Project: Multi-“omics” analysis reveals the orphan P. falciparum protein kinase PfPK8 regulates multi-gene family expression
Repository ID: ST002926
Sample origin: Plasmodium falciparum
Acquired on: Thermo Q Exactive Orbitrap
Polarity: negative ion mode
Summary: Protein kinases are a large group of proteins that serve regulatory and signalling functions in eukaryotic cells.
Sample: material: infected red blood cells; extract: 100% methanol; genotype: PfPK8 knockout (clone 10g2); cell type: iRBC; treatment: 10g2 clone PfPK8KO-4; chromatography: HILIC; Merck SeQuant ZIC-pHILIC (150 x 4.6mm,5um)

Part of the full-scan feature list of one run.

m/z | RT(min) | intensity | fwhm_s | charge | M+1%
94.993 | 27.88 | 6.5e4 | 9 | - | -
146.966 | 27.90 | 4.2e5 | 8 | - | -
107.987 | 27.90 | 1.3e5 | 18 | - | -
356.172 | 27.90 | 1.0e5 | 8 | 1 | 21
220.147 | 27.90 | 7.4e4 | 12 | - | -
207.139 | 27.90 | 6.8e4 | 15 | - | -
158.127 | 27.90 | 5.8e4 | 16 | - | -
215.165 | 27.90 | 5.3e4 | 18 | 1 | 10
101.981 | 27.90 | 4.7e4 | 10 | - | -
162.940 | 27.90 | 4.6e4 | 9 | - | -
171.984 | 27.93 | 5.5e4 | 16 | - | -
137.024 | 27.95 | 8.6e4 | 20 | - | -
96.977 | 27.95 | 5.1e4 | 6 | - | -
181.072 | 27.97 | 1.6e5 | 18 | 1 | 8
113.036 | 27.97 | 5.5e4 | 15 | - | -
432.246 | 27.97 | 5.0e4 | 11 | 1 | 26
94.993 | 27.98 | 8.5e4 | 15 | - | -
151.040 | 27.98 | 7.8e4 | 21 | - | -
95.980 | 28.02 | 7.3e4 | 15 | - | -
96.970 | 28.04 | 3.0e5 | 33 | - | -
96.977 | 28.04 | 5.2e4 | 9 | - | -
149.082 | 28.04 | 5.0e4 | 16 | - | -
112.979 | 28.08 | 2.5e5 | 13 | - | -
143.071 | 28.08 | 7.7e4 | 38 | - | -
112.993 | 28.10 | 2.8e5 | 21 | - | -
370.233 | 28.10 | 4.7e4 | 8 | - | -
89.024 | 28.12 | 3.4e5 | 38 | - | -
129.092 | 28.12 | 1.2e5 | 25 | - | -
103.015 | 28.12 | 8.3e4 | 64 | - | -
524.860 | 28.12 | 5.8e4 | 10 | - | -
228.124 | 28.12 | 5.1e4 | 25 | - | -
112.975 | 28.13 | 2.0e5 | 21 | - | -
185.112 | 28.13 | 8.1e4 | 114 | - | -
157.087 | 28.13 | 7.4e4 | 49 | - | -
695.507 | 28.13 | 7.2e4 | 15 | - | -
700.483 | 28.13 | 6.2e4 | 17 | - | -
154.087 | 28.13 | 6.0e4 | 14 | - | -
143.035 | 28.13 | 5.3e4 | 24 | - | -
312.237 | 28.15 | 9.1e4 | 6 | - | -
125.072 | 28.15 | 8.5e4 | 27 | - | -
